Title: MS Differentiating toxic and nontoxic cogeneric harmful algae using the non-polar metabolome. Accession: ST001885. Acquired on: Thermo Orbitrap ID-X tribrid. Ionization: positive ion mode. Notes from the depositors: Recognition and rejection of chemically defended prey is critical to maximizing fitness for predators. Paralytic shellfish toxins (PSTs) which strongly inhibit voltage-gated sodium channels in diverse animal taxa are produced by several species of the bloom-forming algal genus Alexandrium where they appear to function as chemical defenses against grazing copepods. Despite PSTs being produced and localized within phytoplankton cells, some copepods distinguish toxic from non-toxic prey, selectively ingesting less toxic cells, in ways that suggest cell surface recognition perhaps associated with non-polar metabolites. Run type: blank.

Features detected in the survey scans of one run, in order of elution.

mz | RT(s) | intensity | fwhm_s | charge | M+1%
636.350 | 53 | 1.0e5 | 6 | - | -
446.275 | 53 | 9.8e4 | 8 | - | -
472.290 | 53 | 9.0e4 | 12 | - | -
484.290 | 53 | 7.3e4 | 11 | - | -
498.306 | 53 | 7.1e4 | 9 | - | -
312.217 | 53 | 6.6e4 | 7 | - | -
454.280 | 53 | 6.2e4 | 14 | - | -
482.311 | 53 | 6.1e4 | 8 | - | -
396.274 | 53 | 5.6e4 | 9 | - | -
430.280 | 54 | 1.8e5 | 11 | 1 | 21
195.186 | 54 | 1.7e5 | 3 | - | -
402.285 | 54 | 1.4e5 | 9 | - | -
486.306 | 54 | 1.1e5 | 9 | - | -
488.322 | 54 | 1.0e5 | 12 | - | -
398.290 | 54 | 9.3e4 | 12 | - | -
516.374 | 54 | 8.6e4 | 3 | - | -
372.228 | 54 | 8.3e4 | 3 | - | -
530.332 | 54 | 7.6e4 | 11 | - | -
379.270 | 54 | 7.5e4 | 3 | - | -
304.263 | 54 | 7.3e4 | 3 | - | -
292.166 | 54 | 7.0e4 | 3 | - | -
386.244 | 54 | 6.9e4 | 3 | - | -
393.286 | 54 | 6.7e4 | 4 | - | -
472.348 | 54 | 5.8e4 | 4 | - | -
440.264 | 54 | 5.8e4 | 9 | - | -
528.353 | 54 | 5.8e4 | 16 | - | -
251.164 | 54 | 5.5e4 | 6 | - | -
504.317 | 54 | 5.0e4 | 4 | - | -
412.327 | 55 | 2.9e5 | 3 | 1 | 21
382.280 | 55 | 2.2e5 | 4 | - | -
389.251 | 55 | 2.1e5 | 3 | - | -
468.191 | 55 | 1.7e5 | 6 | 1 | 25
388.269 | 55 | 1.7e5 | 10 | - | -
414.285 | 55 | 1.6e5 | 12 | - | -
428.264 | 55 | 1.5e5 | 8 | - | -
344.263 | 55 | 1.3e5 | 3 | - | -
446.311 | 55 | 1.1e5 | 9 | 1 | 24
416.301 | 55 | 1.0e5 | 13 | - | -
470.311 | 55 | 1.0e5 | 13 | 1 | 33
358.259 | 55 | 9.7e4 | 11 | - | -
